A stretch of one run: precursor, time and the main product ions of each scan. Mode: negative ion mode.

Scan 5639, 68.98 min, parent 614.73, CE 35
tall (> 50 %): 425.97	568.78	571.57	582.98	589.83	591.47	604.13	604.99
medium (15–50 %): 506.01	569.52

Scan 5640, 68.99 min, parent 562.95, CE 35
tall (> 50 %): 500.03	516.38	517.10	544.41	545.20
medium (15–50 %): 205.69	276.76	442.32	458.23	493.05

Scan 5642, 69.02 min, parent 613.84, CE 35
tall (> 50 %): 523.71	566.96	568.48	575.24	598.09
medium (15–50 %): 478.00	552.08	569.39	577.33	596.12

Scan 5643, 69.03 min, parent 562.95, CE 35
tall (> 50 %): 499.14
medium (15–50 %): 421.12	431.41	465.18	494.79	516.34	517.15	539.64	544.97	545.66

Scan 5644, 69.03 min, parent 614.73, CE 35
tall (> 50 %): 394.43	468.54	568.16	597.09
medium (15–50 %): 302.31	316.97	568.84	569.93	585.50	604.95

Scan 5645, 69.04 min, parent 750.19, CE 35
tall (> 50 %): 704.33	705.06	741.10
medium (15–50 %): 497.51	580.53	671.93	685.45	723.44	726.97	727.58

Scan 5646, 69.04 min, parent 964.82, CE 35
tall (> 50 %): 873.10	897.01	918.56	945.48	947.08
medium (15–50 %): 870.96	889.11	890.43

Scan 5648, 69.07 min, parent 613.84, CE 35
tall (> 50 %): 545.11	582.55	585.41	595.62	604.75
medium (15–50 %): 333.30	423.00	523.10	570.13	578.18

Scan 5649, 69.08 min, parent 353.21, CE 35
tall (> 50 %): 335.21
medium (15–50 %): 337.28
short (≤ 15 %): 257.14	259.25	283.23	307.15	309.18	317.18	325.21	336.29

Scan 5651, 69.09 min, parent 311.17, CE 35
tall (> 50 %): 182.95	293.18
medium (15–50 %): 183.99	249.21	267.27	311.24
short (≤ 15 %): 162.97	197.04	239.26	243.04

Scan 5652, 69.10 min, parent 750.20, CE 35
tall (> 50 %): 550.82	634.33	682.01	691.09	703.69	714.43
medium (15–50 %): 228.95	480.36	496.13	519.21

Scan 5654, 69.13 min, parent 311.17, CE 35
tall (> 50 %): 182.98	293.16
medium (15–50 %): 184.08
short (≤ 15 %): 196.94	214.19	247.19	267.15	267.97	295.25	311.29

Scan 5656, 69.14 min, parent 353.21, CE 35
tall (> 50 %): 335.26
short (≤ 15 %): 259.23	285.28	307.08	309.34	317.21	319.07	333.34	337.33	338.36

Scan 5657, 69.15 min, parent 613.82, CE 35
tall (> 50 %): 518.31	577.27	594.96
medium (15–50 %): 341.12	523.45	566.97	568.10	570.05	576.44	592.25

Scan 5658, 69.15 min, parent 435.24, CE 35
tall (> 50 %): 381.36	390.41	391.12	417.11	418.05
medium (15–50 %): 241.13	353.32	388.53	400.18	404.33

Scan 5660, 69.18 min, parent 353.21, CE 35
tall (> 50 %): 335.33
medium (15–50 %): 337.29
short (≤ 15 %): 239.20	259.28	285.42	296.95	307.16	309.06	317.21

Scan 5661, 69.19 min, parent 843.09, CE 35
tall (> 50 %): 673.58	680.74	773.78
medium (15–50 %): 449.55	512.51	777.21	786.44	804.63	820.01	823.73

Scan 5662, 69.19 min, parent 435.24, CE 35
tall (> 50 %): 416.90
medium (15–50 %): 242.90	326.96	371.40	373.03	389.24	391.36	392.11	421.58	431.17

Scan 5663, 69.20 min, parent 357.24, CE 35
tall (> 50 %): 339.27
medium (15–50 %): 311.09	341.31
short (≤ 15 %): 245.32	285.24	299.47	301.09	313.27	323.28	340.08

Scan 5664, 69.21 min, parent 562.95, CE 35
tall (> 50 %): 395.85	495.01	516.39	517.34	522.79	553.78
medium (15–50 %): 433.23	443.49	526.79	544.89

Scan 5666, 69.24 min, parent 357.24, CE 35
tall (> 50 %): 339.26
medium (15–50 %): 341.24
short (≤ 15 %): 283.52	285.13	297.33	311.19	313.26	321.12	323.37	325.45

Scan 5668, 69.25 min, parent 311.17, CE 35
tall (> 50 %): 182.97	293.31
medium (15–50 %): 197.08	267.18
short (≤ 15 %): 184.01	212.16	239.28	249.37	292.65	311.30

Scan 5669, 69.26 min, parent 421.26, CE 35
tall (> 50 %): 339.34	357.35	375.26	403.30	404.40
medium (15–50 %): 291.23	325.39	341.41	377.50	385.16

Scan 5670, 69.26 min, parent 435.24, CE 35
tall (> 50 %): 353.37	391.38	400.12	417.10
medium (15–50 %): 321.22	335.45	339.22	389.07	398.91	408.00

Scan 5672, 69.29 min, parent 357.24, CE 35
tall (> 50 %): 339.20
medium (15–50 %): 341.44
short (≤ 15 %): 185.05	229.12	285.18	295.00	311.07	312.98	321.29	323.30

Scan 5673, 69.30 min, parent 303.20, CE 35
tall (> 50 %): 285.23
short (≤ 15 %): 287.21

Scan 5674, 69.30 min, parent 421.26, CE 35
tall (> 50 %): 357.31	403.40
medium (15–50 %): 325.28	339.32	375.18	376.79	377.46	400.37	404.24
short (≤ 15 %): 361.36

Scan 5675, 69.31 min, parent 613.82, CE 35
tall (> 50 %): 516.33	540.09	558.05	567.24	570.07	578.24	590.07	596.08
medium (15–50 %): 545.19	594.97

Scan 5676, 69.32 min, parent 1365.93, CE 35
tall (> 50 %): 951.52
medium (15–50 %): 1067.34

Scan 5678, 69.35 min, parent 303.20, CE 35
tall (> 50 %): 285.22
short (≤ 15 %): 267.05	287.28

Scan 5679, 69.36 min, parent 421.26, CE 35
tall (> 50 %): 357.24
medium (15–50 %): 325.30	339.09	375.37	403.20
short (≤ 15 %): 243.32	374.72	376.58	385.26	404.30

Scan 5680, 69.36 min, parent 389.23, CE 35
tall (> 50 %): 343.18	371.26
medium (15–50 %): 247.22	275.22	277.09	345.21	353.25	369.77
short (≤ 15 %): 329.23	372.23

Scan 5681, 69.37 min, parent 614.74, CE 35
tall (> 50 %): 546.96	597.69	605.96
medium (15–50 %): 352.17	483.19	568.04	568.98	569.70	596.08	597.04

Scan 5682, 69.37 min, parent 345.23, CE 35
tall (> 50 %): 327.24
short (≤ 15 %): 227.39	265.41	280.98	283.41	285.20	301.19	309.26	317.28	317.95

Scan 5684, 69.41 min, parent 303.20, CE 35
tall (> 50 %): 285.24

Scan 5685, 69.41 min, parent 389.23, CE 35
tall (> 50 %): 343.22	371.37
medium (15–50 %): 303.40	321.33	345.01	353.35	372.38
short (≤ 15 %): 289.24	360.44	369.42

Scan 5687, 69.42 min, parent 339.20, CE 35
tall (> 50 %): 321.18
medium (15–50 %): 183.09
short (≤ 15 %): 183.93	197.26	269.41	293.28	295.19	297.18	303.34	323.25

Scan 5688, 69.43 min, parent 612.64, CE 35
tall (> 50 %): 594.87
medium (15–50 %): 423.46	498.42	499.06	550.45	554.95	566.97	593.69	603.19	605.16

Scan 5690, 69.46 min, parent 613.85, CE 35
tall (> 50 %): 529.46	567.62	570.55	591.04	595.29	596.34
medium (15–50 %): 436.99	568.28	569.11	598.89

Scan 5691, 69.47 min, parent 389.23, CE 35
tall (> 50 %): 343.05	371.24
medium (15–50 %): 327.49	345.20	353.07	363.72	372.40
short (≤ 15 %): 205.22	259.78	339.09

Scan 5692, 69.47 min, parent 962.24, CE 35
tall (> 50 %): 860.06
medium (15–50 %): 655.36	908.40	915.92	917.33	944.74
short (≤ 15 %): 793.51

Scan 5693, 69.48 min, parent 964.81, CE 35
tall (> 50 %): 825.42
medium (15–50 %): 941.40
short (≤ 15 %): 787.07	881.32	906.93	918.89	930.60	946.91

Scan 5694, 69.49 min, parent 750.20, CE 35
tall (> 50 %): 704.09	743.28
medium (15–50 %): 298.18	723.71	730.69	732.12
short (≤ 15 %): 535.12	682.10	683.89	747.88

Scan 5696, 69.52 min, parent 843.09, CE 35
tall (> 50 %): 513.15	773.11	824.61	825.29
medium (15–50 %): 613.38	652.82	750.65	780.86	799.21	801.59

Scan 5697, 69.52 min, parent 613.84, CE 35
tall (> 50 %): 177.81	449.42	524.27	567.99	595.13	596.37	604.23
medium (15–50 %): 469.14	569.11	571.57

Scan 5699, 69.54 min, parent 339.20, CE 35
tall (> 50 %): 321.22
medium (15–50 %): 323.26
short (≤ 15 %): 182.95	183.85	271.12	293.18	295.26	303.34	308.69	321.95

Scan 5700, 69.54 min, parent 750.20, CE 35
tall (> 50 %): 298.10	681.39	713.91
medium (15–50 %): 255.31	494.87	650.36	683.21	704.85	717.18	731.78

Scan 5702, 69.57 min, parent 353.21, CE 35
tall (> 50 %): 335.19
medium (15–50 %): 337.26
short (≤ 15 %): 257.17	259.20	293.27	309.75	311.37	317.22	319.34	336.06

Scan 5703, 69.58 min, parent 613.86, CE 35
tall (> 50 %): 449.19	551.58	595.80	613.64
medium (15–50 %): 424.93	548.06	552.31	560.50	593.56	595.15

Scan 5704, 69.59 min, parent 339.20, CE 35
tall (> 50 %): 321.20
medium (15–50 %): 183.06	323.22
short (≤ 15 %): 183.95	243.22	277.19	292.17	295.40	322.24	339.25

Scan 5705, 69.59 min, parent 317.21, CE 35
tall (> 50 %): 299.23
short (≤ 15 %): 246.08	301.13

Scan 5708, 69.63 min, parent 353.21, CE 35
tall (> 50 %): 335.29
short (≤ 15 %): 259.14	279.27	283.47	309.26	317.31	319.30	336.28	337.47	338.39

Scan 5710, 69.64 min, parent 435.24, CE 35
tall (> 50 %): 416.78	417.53
medium (15–50 %): 230.99	304.88	389.20	390.68	391.34	399.50	400.32	407.40

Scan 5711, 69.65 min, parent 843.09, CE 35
tall (> 50 %): 604.77	756.33	757.47	787.07	824.59
medium (15–50 %): 510.93	613.13	746.71	778.75	796.13

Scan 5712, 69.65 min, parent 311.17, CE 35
tall (> 50 %): 182.98	293.08
short (≤ 15 %): 171.14	183.93	196.98	243.05	249.36	267.18	293.83	311.19

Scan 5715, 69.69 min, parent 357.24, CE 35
tall (> 50 %): 339.27
medium (15–50 %): 341.38
short (≤ 15 %): 271.15	285.23	297.36	311.09	313.09	323.27	337.27

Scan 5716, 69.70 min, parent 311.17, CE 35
tall (> 50 %): 183.00	293.13
short (≤ 15 %): 170.13	184.03	197.10	197.95	211.88	249.43	267.33	311.38

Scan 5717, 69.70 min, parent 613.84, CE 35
tall (> 50 %): 567.76
medium (15–50 %): 223.16	532.12	539.76	555.84	588.62	596.71
short (≤ 15 %): 435.99	477.32	569.36

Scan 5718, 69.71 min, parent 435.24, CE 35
tall (> 50 %): 356.34	389.09	391.17	415.26
medium (15–50 %): 321.49	343.19	366.89	398.18	400.09	416.67

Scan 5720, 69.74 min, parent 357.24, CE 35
tall (> 50 %): 339.28
medium (15–50 %): 341.32
short (≤ 15 %): 214.99	241.24	271.16	299.02	313.39	315.21	323.23	340.04

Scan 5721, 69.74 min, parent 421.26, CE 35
tall (> 50 %): 325.45	357.42	403.23
medium (15–50 %): 321.36	339.19	343.30	375.22	377.56	383.05	385.02

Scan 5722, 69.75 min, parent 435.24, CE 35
tall (> 50 %): 273.25	305.09	371.29	389.22	390.98	399.12	416.83	417.51
medium (15–50 %): 277.19	339.38

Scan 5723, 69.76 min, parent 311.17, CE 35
tall (> 50 %): 183.06	293.07
medium (15–50 %): 267.11
short (≤ 15 %): 169.96	184.07	197.09	238.95	249.22	253.16	311.34

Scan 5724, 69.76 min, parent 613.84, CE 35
tall (> 50 %): 514.47	569.33
medium (15–50 %): 264.92	467.97	522.91	539.75	567.90	577.39	585.46	596.03

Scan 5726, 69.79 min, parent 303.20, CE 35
tall (> 50 %): 285.26
short (≤ 15 %): 287.24

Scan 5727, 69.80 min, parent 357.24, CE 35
tall (> 50 %): 339.24
medium (15–50 %): 341.39
short (≤ 15 %): 271.14	285.22	311.10	313.26	315.31	323.24	325.19	340.04

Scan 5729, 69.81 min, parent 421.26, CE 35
tall (> 50 %): 325.35	375.07	385.02
medium (15–50 %): 321.37	331.18	339.65	357.35	363.02	377.11	403.34

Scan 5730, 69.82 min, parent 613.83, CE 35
tall (> 50 %): 413.03	569.96	576.99	595.26	596.73
medium (15–50 %): 303.28	451.21	513.44	555.00	567.27

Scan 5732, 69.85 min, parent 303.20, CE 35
tall (> 50 %): 285.19

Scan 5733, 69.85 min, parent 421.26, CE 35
tall (> 50 %): 339.41	357.35
medium (15–50 %): 325.23	375.15	403.24
short (≤ 15 %): 294.99	323.57	327.31	333.14	385.28

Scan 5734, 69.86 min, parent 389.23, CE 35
tall (> 50 %): 371.15
medium (15–50 %): 299.34	327.45	343.11	353.06	372.08
short (≤ 15 %): 219.05	261.28	293.00	331.14

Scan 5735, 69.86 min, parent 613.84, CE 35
tall (> 50 %): 595.50
medium (15–50 %): 266.01	344.82	513.13	545.01	568.34	569.98	592.61	594.49	596.70

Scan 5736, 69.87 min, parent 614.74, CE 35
tall (> 50 %): 568.11	578.11	597.07
medium (15–50 %): 288.08	398.03	469.48	571.67	579.24	595.92	614.83

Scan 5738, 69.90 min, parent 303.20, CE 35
tall (> 50 %): 285.19
short (≤ 15 %): 259.08	287.23

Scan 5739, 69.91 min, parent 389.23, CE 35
tall (> 50 %): 371.23
medium (15–50 %): 343.18	372.30
short (≤ 15 %): 142.99	185.21	200.89	215.00	284.65	345.22	353.14

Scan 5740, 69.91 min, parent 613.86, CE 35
tall (> 50 %): 567.04	595.33	596.43
medium (15–50 %): 262.85	353.21	465.39	517.32	544.77	567.96	591.39

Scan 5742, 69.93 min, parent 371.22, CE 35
tall (> 50 %): 353.36
short (≤ 15 %): 277.17	313.23	317.27	325.19	326.64	327.65	335.25	337.45	339.12

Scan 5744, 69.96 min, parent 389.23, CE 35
tall (> 50 %): 371.12
medium (15–50 %): 343.42	345.21
short (≤ 15 %): 229.30	265.02	289.05	293.11	299.39	353.09	360.99

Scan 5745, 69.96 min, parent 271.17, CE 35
tall (> 50 %): 227.26	253.27	255.22
medium (15–50 %): 225.25
short (≤ 15 %): 96.68	211.22	217.17	235.04	243.14	252.64

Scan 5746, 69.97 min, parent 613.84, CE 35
tall (> 50 %): 595.24
medium (15–50 %): 454.80	463.46	545.58	568.17
short (≤ 15 %): 497.24	518.40	538.09	596.36	613.84

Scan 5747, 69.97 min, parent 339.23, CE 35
tall (> 50 %): 321.30
medium (15–50 %): 183.00
short (≤ 15 %): 184.12	197.03	271.31	293.43	295.19	303.22	322.11	323.28

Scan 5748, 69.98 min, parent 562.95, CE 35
tall (> 50 %): 516.55	545.36
medium (15–50 %): 323.36	412.39	448.32	471.07	507.38	509.24	517.29	526.38

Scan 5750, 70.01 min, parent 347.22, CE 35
tall (> 50 %): 329.19
medium (15–50 %): 285.23
short (≤ 15 %): 248.97	255.24	269.30	303.07	309.07	311.02	330.30

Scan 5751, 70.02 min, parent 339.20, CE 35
tall (> 50 %): 321.26
medium (15–50 %): 183.03	323.35
short (≤ 15 %): 184.03	197.12	271.15	277.17	295.11	303.27	339.38

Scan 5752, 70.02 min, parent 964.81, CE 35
tall (> 50 %): 872.11	921.81	927.68	939.30	956.18
medium (15–50 %): 507.04	587.12	962.81

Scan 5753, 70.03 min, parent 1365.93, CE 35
tall (> 50 %): 1297.13	1347.93

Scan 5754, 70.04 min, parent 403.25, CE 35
tall (> 50 %): 385.23
medium (15–50 %): 339.35	356.76	359.42	367.39
short (≤ 15 %): 232.83	322.96	357.45	385.88	387.76

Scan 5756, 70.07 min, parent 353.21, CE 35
tall (> 50 %): 335.22
short (≤ 15 %): 195.24	241.17	257.18	259.34	308.83	317.34	335.98	337.37	338.34

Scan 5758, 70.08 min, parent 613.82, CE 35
tall (> 50 %): 567.19	596.41
medium (15–50 %): 407.18	417.12	515.53	545.52	550.80	552.41	569.65	577.72

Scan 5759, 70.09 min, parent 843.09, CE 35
tall (> 50 %): 741.27	796.22	834.25
medium (15–50 %): 587.53	597.52	770.72	796.95	820.67	825.51
short (≤ 15 %): 635.32

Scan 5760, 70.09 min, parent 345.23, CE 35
tall (> 50 %): 327.24
medium (15–50 %): 309.23
short (≤ 15 %): 249.35	265.32	281.03	283.42	299.12	300.91	311.37	328.52

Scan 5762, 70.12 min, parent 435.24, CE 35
tall (> 50 %): 388.98	399.37	417.02
medium (15–50 %): 305.94	379.04	390.94	392.60	398.37	400.36	418.99

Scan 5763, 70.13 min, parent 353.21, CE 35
tall (> 50 %): 335.27
short (≤ 15 %): 240.88	259.27	283.02	309.00	310.89	316.18	317.08	336.31	337.37

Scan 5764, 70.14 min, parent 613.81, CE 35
tall (> 50 %): 407.50	479.61	525.51	568.27	575.21	594.83	596.22
medium (15–50 %): 373.45	545.99	577.24

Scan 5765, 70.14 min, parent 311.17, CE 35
tall (> 50 %): 182.93	293.14
medium (15–50 %): 184.05	249.31	267.17	311.37
short (≤ 15 %): 196.89	239.13	283.10	292.16

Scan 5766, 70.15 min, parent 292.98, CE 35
tall (> 50 %): 243.07	249.28	274.43	275.06
medium (15–50 %): 96.90	131.07	142.95	250.19
short (≤ 15 %): 211.13	221.07

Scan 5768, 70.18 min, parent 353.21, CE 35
tall (> 50 %): 335.25
medium (15–50 %): 337.14
short (≤ 15 %): 183.14	241.23	257.26	259.28	283.35	307.26	308.95	309.79

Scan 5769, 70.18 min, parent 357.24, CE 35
tall (> 50 %): 339.24
medium (15–50 %): 341.35
short (≤ 15 %): 297.36	299.31	311.11	313.20	321.40	322.11	323.37	340.15

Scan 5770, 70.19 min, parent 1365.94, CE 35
tall (> 50 %): 1347.19

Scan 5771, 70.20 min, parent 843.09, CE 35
tall (> 50 %): 651.20	754.90	756.26	811.06	816.53
medium (15–50 %): 770.81	775.50	807.50	810.26	842.72

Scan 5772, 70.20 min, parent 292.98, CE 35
tall (> 50 %): 243.06	275.24
medium (15–50 %): 247.02	274.44
short (≤ 15 %): 123.30	145.00	236.21	249.20	265.34	275.90

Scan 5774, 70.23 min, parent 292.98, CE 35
tall (> 50 %): 274.83
medium (15–50 %): 243.01
short (≤ 15 %): 131.09	139.03	143.05	183.31	207.55	248.17	249.29	293.30

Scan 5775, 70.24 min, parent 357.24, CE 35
tall (> 50 %): 339.24
medium (15–50 %): 341.32
short (≤ 15 %): 229.20	271.36	297.38	299.13	311.12	313.29	323.26	340.11

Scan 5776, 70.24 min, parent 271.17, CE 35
tall (> 50 %): 227.17	253.20
medium (15–50 %): 255.24
short (≤ 15 %): 92.89	155.28	209.28	211.30	225.28	235.19	243.20

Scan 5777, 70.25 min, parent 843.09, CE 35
tall (> 50 %): 498.40	706.92	719.71	725.38	757.56	806.48	825.17	829.10
medium (15–50 %): 539.28	823.45

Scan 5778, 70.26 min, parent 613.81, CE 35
tall (> 50 %): 281.92	545.49	567.02	569.25	590.46	596.16
medium (15–50 %): 515.08	570.30	581.14	605.65

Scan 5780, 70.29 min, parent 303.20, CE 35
tall (> 50 %): 285.21

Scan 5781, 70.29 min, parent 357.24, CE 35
tall (> 50 %): 339.27
short (≤ 15 %): 215.40	229.12	245.38	285.17	311.19	313.05	323.26	341.41

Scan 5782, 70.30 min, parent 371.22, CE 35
tall (> 50 %): 353.27
short (≤ 15 %): 307.28	325.27	327.10	335.41	355.70

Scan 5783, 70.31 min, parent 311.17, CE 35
tall (> 50 %): 182.97	293.29
medium (15–50 %): 184.06	198.03	249.40	292.64
short (≤ 15 %): 196.98	247.24	263.36	267.18

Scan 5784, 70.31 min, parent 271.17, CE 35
tall (> 50 %): 227.27	253.23
medium (15–50 %): 255.27
short (≤ 15 %): 92.93	209.32	211.15	225.18	235.26	243.11	271.40

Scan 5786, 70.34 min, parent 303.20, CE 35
tall (> 50 %): 285.28
short (≤ 15 %): 287.26

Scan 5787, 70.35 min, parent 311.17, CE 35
tall (> 50 %): 183.02	293.12
medium (15–50 %): 267.23
short (≤ 15 %): 183.96	197.08	247.24	249.06	251.33	265.14	311.41

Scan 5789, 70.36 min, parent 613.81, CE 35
tall (> 50 %): 305.17	355.00	487.46	556.11	595.26	596.37
medium (15–50 %): 433.18	547.57	567.95	570.14

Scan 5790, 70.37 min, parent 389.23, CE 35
tall (> 50 %): 343.11	371.21
medium (15–50 %): 345.09
short (≤ 15 %): 186.62	233.09	277.39	289.27	309.43	353.28	360.74

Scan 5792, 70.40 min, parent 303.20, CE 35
tall (> 50 %): 285.23
short (≤ 15 %): 287.26

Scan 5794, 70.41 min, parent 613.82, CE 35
tall (> 50 %): 555.06	567.21	595.35
medium (15–50 %): 497.44	498.07	568.06	569.59	570.34	578.16	586.22

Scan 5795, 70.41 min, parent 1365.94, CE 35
tall (> 50 %): 1366.12

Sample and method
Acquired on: LTQ-FT (Thermo Fisher Scientific)
Sample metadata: blank injection
Dataset: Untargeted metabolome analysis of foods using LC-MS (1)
